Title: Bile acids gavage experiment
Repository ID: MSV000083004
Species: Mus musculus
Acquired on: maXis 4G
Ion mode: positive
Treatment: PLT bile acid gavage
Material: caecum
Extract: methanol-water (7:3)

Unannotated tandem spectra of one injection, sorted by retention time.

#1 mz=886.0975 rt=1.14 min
strong (>30%): 265.0792
medium (5-30%): 149.0356 266.0864 644.0094
weak (<5%): 157.0529 210.0584 267.0857 270.1366 272.7103 307.0610 505.7716 529.1287 573.7845 579.1086 633.1935 645.0104 651.5679 706.5991

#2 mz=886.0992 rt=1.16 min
strong (>30%): 265.0788
medium (5-30%): 149.0314 266.0833 644.0130
weak (<5%): 139.0350 160.0380 210.0489 267.0860 320.0936 516.1970 537.0621 560.5963 593.8436 627.1500 627.5438 643.9445 712.6336 719.9835

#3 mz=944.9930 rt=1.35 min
strong (>30%): 189.0542 437.1125 570.1177 576.2582 692.2411 757.7736 803.1187 877.1003 929.1855 944.9804

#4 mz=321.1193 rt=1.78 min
strong (>30%): 163.0316 181.0414
medium (5-30%): 84.0843 102.0564 108.9848 116.0768 127.0090 128.0142 136.0757 139.0910 141.0739 145.0259 169.1036 177.0564 182.0420 212.9689 215.8824 225.1304

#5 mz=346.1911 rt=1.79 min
strong (>30%): 163.0297 181.0399
medium (5-30%): 86.1002 116.0183 116.0783 120.0836 127.0092 129.1044 136.0791 145.0281 147.1146 168.0453 175.1241 186.9898 194.0215 196.8907 247.1338 268.9138

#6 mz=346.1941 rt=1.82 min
strong (>30%): 163.0298 181.0400
medium (5-30%): 82.0751 84.0854 85.0889 102.0616 122.1055 127.0088 128.0121 138.0566 141.0630 145.0233 149.9931 161.0651 184.9387 187.1157 217.0960 291.1232

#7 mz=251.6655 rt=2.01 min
strong (>30%): 234.9515
medium (5-30%): 84.0501 84.0868 87.1022 109.0662 116.9869 120.0838 128.0766 137.9858 155.9235 159.0893 159.9528 175.1186 178.1353 181.0292 198.9278 209.0983 216.9379

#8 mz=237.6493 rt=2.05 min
strong (>30%): 120.0825
medium (5-30%): 84.0856 100.9978 107.0512 110.0725 121.0851 129.1023 132.0824 142.0885 147.1103 166.0845 179.1563 188.9732 199.9495 200.9287 203.0960 210.0816 236.1392

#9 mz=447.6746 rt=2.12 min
strong (>30%): 84.0847 86.1002 130.0906 143.1198 147.1140 184.0728 196.0738 216.1371 250.1224 420.2274
medium (5-30%): 129.1073 142.0542 171.1184 214.0813 240.1321 281.0916 282.0882 306.0930

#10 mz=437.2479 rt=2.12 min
strong (>30%): 110.0748 156.0787 235.1194
medium (5-30%): 86.0993 111.0761 136.0802 157.1337 166.0666 174.1016 182.0822 236.1261 253.1285
weak (<5%): 95.0650 110.0547 147.0741 165.0554 184.0996 259.1099

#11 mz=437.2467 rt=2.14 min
strong (>30%): 110.0760 156.0795 235.1209
medium (5-30%): 126.0587 136.0799 157.1391 175.1207 207.1246 208.1226 230.1338 236.1232 253.1322
weak (<5%): 86.1014 147.0464 166.0647 185.0656 191.1337 245.0992

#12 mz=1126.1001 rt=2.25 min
strong (>30%): 188.0724 205.0982
medium (5-30%): 189.0752 206.1030 922.0175 923.0194
weak (<5%): 118.0974 146.0600 159.1004 202.1391 207.1017 227.0778 260.7555 532.6376 716.2484 853.4390 907.2729 956.1534

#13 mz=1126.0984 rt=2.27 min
strong (>30%): 188.0707 205.0974
medium (5-30%): 189.0748 206.1011 922.0098 923.0173
weak (<5%): 146.0619 159.1034 203.0598 207.0996 227.0839 637.6379 734.1471 788.7479 808.7114 853.1928 871.7748 991.2386

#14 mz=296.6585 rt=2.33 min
strong (>30%): 84.0860 110.0744 129.1048 130.0896 136.0634 147.1161
medium (5-30%): 84.0513 86.1033 104.0569 107.0551 120.0848 124.0453 137.0483 140.0368 152.0602 169.1387 175.1227 278.1512

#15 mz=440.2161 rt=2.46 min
strong (>30%): 110.0752 143.1203 171.1147 199.1081 217.1190 230.1135 267.1081 396.1496
medium (5-30%): 221.1029 227.1031 235.1186 249.0962 336.1665 354.1774 355.1610 356.1436 378.1378 424.1453

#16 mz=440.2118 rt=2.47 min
strong (>30%): 110.0751 143.1207 199.1069 217.1181 267.1080
medium (5-30%): 171.1148 221.1015 227.1032 230.1152 235.1184 239.1161 249.0988 354.1768 355.1578 356.1436 378.1402 396.1486 424.1441

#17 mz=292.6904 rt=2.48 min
strong (>30%): 86.0998 120.0850 129.1050 130.0880 141.1057 147.1151 204.1352
medium (5-30%): 116.0736 136.0780 155.0815 156.0800 166.0887 175.1234 185.1633 186.1226 187.1117 209.0940 231.1116

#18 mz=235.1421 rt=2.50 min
strong (>30%): 110.0755 178.1369
medium (5-30%): 81.0539 84.0874 86.1031 93.0497 94.0573 95.0648 111.0786 120.0838 122.0765 130.0682 137.1105 164.1184 176.1237 179.0728 220.1065 223.1563

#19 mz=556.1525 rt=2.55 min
strong (>30%): 136.0634
medium (5-30%): 110.0754 126.0537 129.1049 130.0874 137.0640 173.0893 181.0973 191.0789 207.1174 212.1063 213.0896 230.1126 239.1138 244.1318 253.0851 258.1077 289.1273

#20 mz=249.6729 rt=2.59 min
strong (>30%): 175.1199
medium (5-30%): 86.1031 87.1059 110.0762 112.0919 116.0743 130.0932 140.0840 158.0940 176.1291 185.1077 195.1145
weak (<5%): 97.0824 131.1029 144.0654 156.0791 167.1212 230.1498

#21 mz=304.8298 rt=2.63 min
strong (>30%): 110.0750 129.1062 130.0894 166.0626 220.1076 237.1342
medium (5-30%): 84.0864 102.0579 124.0419 138.0683 147.1153 159.0786 164.1194 178.1342 209.1401 223.1557 251.1499 258.1453

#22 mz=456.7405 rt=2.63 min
strong (>30%): 110.0755 129.1061 130.0891 147.1151 166.0627 209.1396 220.1090 223.1546 237.1346 251.1498 407.2068
medium (5-30%): 164.1186 238.1401 258.1447 276.1555 330.1635 347.1913 350.2166

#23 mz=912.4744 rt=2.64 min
strong (>30%): 912.4784
medium (5-30%): 175.1158 243.1313 299.1124 317.1754 480.0711 563.2302 566.2990 676.3571 894.4705
weak (<5%): 268.1469 350.2101 477.2235 636.2769 672.1741 766.3872 874.4041 910.3967

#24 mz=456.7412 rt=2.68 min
strong (>30%): 230.1355 373.1749 421.1920
medium (5-30%): 84.0864 110.0747 120.0836 129.1040 136.0789 147.1152 203.1011 212.1289 215.1395 231.0960 244.1279 295.1646 329.1496 374.1735 403.1802

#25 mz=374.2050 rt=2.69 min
strong (>30%): 84.0867 86.1022 110.0754 116.0756 129.1056 130.0895 136.0789 143.1206 147.1162 156.0783 157.0973 157.1350 173.1293 175.1215 185.1307 268.1288 278.1518 286.1402

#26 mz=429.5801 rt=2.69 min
strong (>30%): 215.1399
medium (5-30%): 86.1010 110.0751 129.1061 130.0900 136.0782 143.1200 147.1159 185.0923 187.1063 187.1481 201.0877 201.1291 213.0895 213.1254 216.1420 217.1192 260.2029

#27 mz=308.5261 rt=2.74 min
strong (>30%): 86.1013 110.0758 175.1205
medium (5-30%): 102.0616 112.0907 120.0847 129.1044 141.1044 147.1136 156.0785 158.0962 170.0674 199.1099 199.1786 227.1059 255.1435 272.1692 286.1837

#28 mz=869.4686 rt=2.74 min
strong (>30%): 245.1847 869.4775
medium (5-30%): 86.1016 120.0893 178.0743 204.0958 297.1967 302.1346 325.1862 326.1841 358.2155 375.1625 423.2231 551.3188 568.3474 569.3545 583.2929 626.3111

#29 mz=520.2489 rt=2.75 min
strong (>30%): 147.0791 215.1382 216.1246 246.1419 254.1484 269.1477 272.1606 279.1307
medium (5-30%): 129.1083 157.0985 187.1073 201.1239 221.1318 223.1041 302.0992 356.1462 465.2055 493.1971

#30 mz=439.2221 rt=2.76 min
strong (>30%): 110.0753 143.1203 215.1392 227.1045 356.1432 396.1493
medium (5-30%): 136.0792 147.1120 171.1138 175.1208 199.1086 216.1408 221.1021 239.1133 267.1065 352.2000 354.1743 424.1461

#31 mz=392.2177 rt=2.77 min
strong (>30%): 129.1035 147.1138 230.1371 244.1664 307.1636 355.1877
medium (5-30%): 120.0850 130.0895 132.1053 136.0789 184.0719 199.1085 201.0972 201.1208 212.0673 229.0968 245.1686 345.2071

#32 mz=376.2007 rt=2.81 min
strong (>30%): 110.0763 120.0836 129.1054 136.0789 162.0583 208.0598 216.0890 230.1163
medium (5-30%): 86.1018 147.1133 156.0799 159.1156 175.1227 181.0974 197.1310 201.1279 272.1689 349.2061

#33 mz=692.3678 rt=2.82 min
strong (>30%): 208.0610 303.1441 692.3715
medium (5-30%): 129.1030 136.0755 162.0567 175.1220 187.1099 201.1211 213.1191 230.1231 245.1149 258.1089 272.1761 373.1333 373.2029 488.2557 576.2802

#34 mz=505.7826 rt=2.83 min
strong (>30%): 127.0899 147.1153 155.0833 169.0986 226.1186 283.1384 427.7393 428.2419
medium (5-30%): 129.1053 141.1044 157.1002 254.1478 258.1425 275.1697 340.1593 388.2542 456.2511 505.7825

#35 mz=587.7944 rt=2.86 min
strong (>30%): 129.1048 147.1147 208.0646 263.1039 378.2070 453.0592 587.7930
medium (5-30%): 110.0739 187.1109 215.1424 229.1525 235.1073 243.1369 244.1268 258.1436 373.1703 586.2712 586.2919

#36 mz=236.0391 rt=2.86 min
strong (>30%): 162.0578
medium (5-30%): 92.0550 107.0530 110.0729 116.0553 120.0823 132.0742 133.0521 134.0572 144.0445 147.1152 163.0602 175.1235 200.0008 202.0221 210.0446 220.0342 228.0596

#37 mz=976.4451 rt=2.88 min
strong (>30%): 976.4498
medium (5-30%): 458.2248
weak (<5%): 156.0780 203.1008 217.1185 244.1324 272.1746 319.1651 343.2076 443.2117 453.0452 772.3193 773.3943 973.4060 973.4650 973.5278 973.5831 974.4968

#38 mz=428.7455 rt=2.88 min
strong (>30%): 120.0849 129.1052 145.0990 147.1152 173.0935 175.1215 183.1499 185.1304 187.1085 197.1295 208.0623 215.1391 216.1278 226.1538 229.1545 343.1654 373.1747 391.1872

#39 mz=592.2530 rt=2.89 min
strong (>30%): 120.0844 276.1335
medium (5-30%): 177.1011 187.1070 191.1215 205.0947 219.1124 229.1546 231.1141 272.1725 277.1406 319.1736 343.2066 347.1665 424.6980 458.2384 488.7271 573.2626

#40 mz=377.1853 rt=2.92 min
strong (>30%): 110.0751 120.0833 129.1049 147.1149 200.1299
medium (5-30%): 141.1038 156.0761 157.1367 158.0948 159.0963 164.1112 171.0733 173.1292 175.1207 176.1083 183.1134 201.1244 218.1014

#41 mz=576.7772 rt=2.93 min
strong (>30%): 120.0843 221.1290 573.3347 574.3358
medium (5-30%): 147.1134 156.0787 173.1280 176.1097 187.1051 201.1229 204.1339 215.1410 217.0787 249.1246 333.1802 346.1378 461.2351 575.2458

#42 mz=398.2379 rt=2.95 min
strong (>30%): 86.1014 141.1044 175.1207 199.1808 384.1870
medium (5-30%): 110.0775 120.0846 129.1040 136.0794 157.1364 169.0994 186.1163 200.1834 215.1383 227.0999 227.1753 341.1802 343.1662

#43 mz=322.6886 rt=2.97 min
strong (>30%): 86.1013 158.0939 175.1210 201.1245 215.1146
medium (5-30%): 110.0756 112.0904 115.0899 116.0736 129.1057 157.1350 172.1109 173.0941 183.1135 229.1186 232.1414 286.1516 303.1778

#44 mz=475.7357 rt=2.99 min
strong (>30%): 86.1019 110.0740 129.1035 131.0862 136.0776 147.1138 173.1294 187.1459 197.1305 201.1273 204.1355 215.1406 228.1333 229.1205 243.1332 244.0911 245.0775 261.1424

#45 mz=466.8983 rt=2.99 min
strong (>30%): 129.1057 229.1547
medium (5-30%): 84.0867 110.0752 116.0763 120.0856 136.0790 143.0847 161.0935 171.0769 189.0893 201.1235 217.0811 230.1578 253.0934
weak (<5%): 252.1100 254.1000 357.2485

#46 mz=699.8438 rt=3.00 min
strong (>30%): 229.1555 699.8491
medium (5-30%): 129.1075 161.0949 230.1584 357.2466 697.3348
weak (<5%): 186.0809 189.0852 231.1575 243.1388 245.1342 300.1168 371.1822 417.1847 450.1947 460.2344 698.2914

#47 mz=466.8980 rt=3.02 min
strong (>30%): 129.1051 229.1549
medium (5-30%): 84.0869 86.1018 102.0588 110.0750 116.0741 136.0789 143.0847 161.0949 171.0790 173.1286 183.1497 189.0879 201.1256 217.0816 230.1577 253.0957

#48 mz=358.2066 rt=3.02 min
strong (>30%): 86.1016 158.0931 175.1193 182.1187 183.1150 197.1311 201.1246 229.1227
medium (5-30%): 110.0746 116.0740 129.1052 141.1053 147.1159 156.1052 183.1502 214.1537 215.1386 246.1557

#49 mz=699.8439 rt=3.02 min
strong (>30%): 229.1551 699.8523
medium (5-30%): 129.1046 187.1085 215.1403 230.1612 350.1701 352.1890 357.2481 413.1650 697.3258 697.3875 698.3411
weak (<5%): 171.1119 244.1572 260.2012 354.1661 458.2269

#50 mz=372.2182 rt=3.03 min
strong (>30%): 86.1005 110.0755 129.1059 130.0903 136.0788 143.1211 147.1158 156.0781 157.0998 173.1313 229.1540
medium (5-30%): 120.0853 130.1066 175.1165 186.1231 199.1083 201.1226 275.1645

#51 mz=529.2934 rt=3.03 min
strong (>30%): 169.0986 187.1095 229.1540 230.0771 230.1515 231.0999 244.1672
medium (5-30%): 129.1044 141.1039 173.0965 173.1315 201.1249 203.1015 215.1401 246.1810 300.1902 301.1118 302.1333

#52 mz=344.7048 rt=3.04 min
strong (>30%): 129.1049 147.1143 187.1453 201.1252 244.1648
medium (5-30%): 84.0854 86.1023 110.0771 116.0737 130.0889 136.0783 143.1201 169.1358 175.1218 187.1079 215.1380 226.1546 245.1699

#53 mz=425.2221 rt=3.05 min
strong (>30%): 86.1018 120.0835 129.1043 136.0780 143.1203 182.0832 197.1301 215.1393
medium (5-30%): 84.0881 110.0771 175.1217 189.0861 201.1251 216.1387 225.1233 243.1375 244.1658 293.1130

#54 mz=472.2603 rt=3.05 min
strong (>30%): 86.1022 129.1050 136.0781 147.0792 147.1140 175.1216 183.1507 185.0934 198.0863 201.1220 211.1434 212.1072 215.1380 216.0992 243.1354 244.0923 260.1605 359.1669

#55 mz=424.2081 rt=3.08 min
strong (>30%): 120.0838 264.1222
medium (5-30%): 86.1011 91.0585 102.0600 110.0739 116.0750 129.1058 130.0855 132.0829 136.0770 175.1196 182.0845 198.0932 244.1651 265.1228 341.1476 389.1710

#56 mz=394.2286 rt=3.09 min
strong (>30%): 216.0889 240.0884
medium (5-30%): 84.0868 86.1010 110.0753 120.0842 129.1055 130.0887 136.0775 182.0874 185.0933 185.1653 187.1096 213.0868 215.1385 217.0910 279.1326 300.1084

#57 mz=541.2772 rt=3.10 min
strong (>30%): 136.0783 187.1068 187.1460 215.1385
medium (5-30%): 86.1031 129.1061 143.1185 147.1156 173.1310 199.1018 200.1427 201.1236 203.1016 213.0912 226.1230 230.1180 244.1675 314.1625

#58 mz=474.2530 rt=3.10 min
strong (>30%): 86.1012 110.0754 129.1035 136.0817 143.1193 175.1223 187.1462 200.1441 201.1256 203.1062 213.1598 215.1415 217.0832 222.1165 229.1185 243.1369 244.0927 245.0826

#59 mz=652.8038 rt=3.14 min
strong (>30%): 129.1057 147.1146 226.1163 244.1299 258.1427 495.2928 652.8052
medium (5-30%): 227.0677 231.1674 240.1343 245.1302 276.1534 355.1622 373.1709 544.2107 597.2823 650.3074 650.3608

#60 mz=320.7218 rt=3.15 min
strong (>30%): 143.1199 147.1144 162.0565 244.1653
medium (5-30%): 84.0850 86.1033 120.0841 129.1053 130.0900 144.1239 171.1170 175.1210 183.1483 185.1675 199.1809 226.1554 245.1672 303.1367

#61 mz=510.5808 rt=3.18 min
strong (>30%): 110.0760 136.0773 175.1200 223.1552 251.1498 304.1624 417.2439 488.2800
medium (5-30%): 102.0587 173.0932 201.0868 243.1345 252.1079 269.1228 309.1312 380.1681 489.2850 493.2519

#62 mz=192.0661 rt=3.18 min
strong (>30%): 128.0526 146.0636
medium (5-30%): 91.0602 104.0536 117.0619 129.0523 132.0484 147.0622
weak (<5%): 90.0520 92.0585 101.0433 102.0395 116.0484 118.0723 122.0650 130.0433 133.0517 133.0999

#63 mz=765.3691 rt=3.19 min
strong (>30%): 765.3737
medium (5-30%): 175.1208 185.1319 228.1311 229.1544 245.1152 365.1948 422.2194 431.2051 493.2432 622.2925 647.2305 745.3754 762.3712 762.4216 763.3156 763.3637 763.4017

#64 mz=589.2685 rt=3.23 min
strong (>30%): 157.1348 185.1289 201.1254 229.1207 358.1609
medium (5-30%): 147.1181 197.1253 213.1594 215.1391 229.1501 243.1316 284.1989 342.1997 344.1827 357.1756 387.2184 443.2480 587.3016

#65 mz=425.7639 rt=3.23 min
strong (>30%): 110.0751 175.1211 215.1388 223.1550 251.1493
medium (5-30%): 86.1011 136.0785 138.0693 157.1345 158.0938 178.1373 183.1500 185.1271 224.1554 242.1482 271.1765 355.2330 425.7621

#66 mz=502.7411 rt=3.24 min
strong (>30%): 183.1510 215.1395 235.1083 243.1325
medium (5-30%): 86.1011 120.0837 129.1033 136.0766 175.1206 197.1303 201.1261 211.1436 244.1345 261.1442 371.6901 372.1781 461.2076 468.2663

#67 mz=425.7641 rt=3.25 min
strong (>30%): 110.0750 223.1541 251.1493
medium (5-30%): 86.1011 120.0849 138.0675 157.1344 175.1196 178.1345 214.1543 215.1380 224.1569 229.1524 242.1485 271.1747 313.1847 361.1936 425.7676

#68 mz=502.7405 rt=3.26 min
strong (>30%): 120.0849 136.0782 183.1496 201.1234 211.1445 215.1390 235.1080 243.1347 468.2722
medium (5-30%): 84.0872 86.1021 110.0769 129.1047 187.1093 244.1353 263.1009 311.1820 420.2498

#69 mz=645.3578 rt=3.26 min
strong (>30%): 185.1660 213.1592 300.1543 328.1858 399.2219
medium (5-30%): 133.0618 185.1288 187.0734 229.1168 246.1453 272.1581 301.1549 329.1856 371.2281 400.2245 413.2360 484.3080 512.3065

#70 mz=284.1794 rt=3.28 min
strong (>30%): 110.0753 175.1205 178.1354 223.1565 251.1480
medium (5-30%): 84.0506 120.0860 129.1070 130.0946 138.0685 152.1118 157.1386 158.0933 179.1406 224.1593 233.1376 235.1582 271.1725

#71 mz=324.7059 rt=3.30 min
strong (>30%): 84.0867 86.1033 120.0845 129.1051 130.0894 147.1162 186.1251 191.1190 204.1346 275.1685
medium (5-30%): 110.0748 132.0835 158.0949 159.0930 169.0964 175.1185 187.1055 219.1128

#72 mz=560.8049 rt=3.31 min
strong (>30%): 101.0760 201.1237 229.1192 357.1767
medium (5-30%): 129.1046 136.0783 185.1642 213.1590 215.1365 227.1034 227.1743 242.1504 246.1467 312.1545 313.1870 331.1979 358.1757 470.2617

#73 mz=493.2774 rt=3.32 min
strong (>30%): 155.1195 229.2032 251.0692 265.0853 493.2769
medium (5-30%): 86.1005 110.0751 120.0837 129.1041 136.0796 173.1297 175.1177 199.1813 201.1238 226.1166 266.0898 419.1939 464.2491

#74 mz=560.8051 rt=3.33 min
strong (>30%): 136.0770 185.1653 187.1092 199.1816 201.1241 213.1606 229.1190 328.1841 357.1728
medium (5-30%): 120.0824 155.0849 215.1377 229.1550 243.1366 300.1573 329.1461 331.1939 558.2672
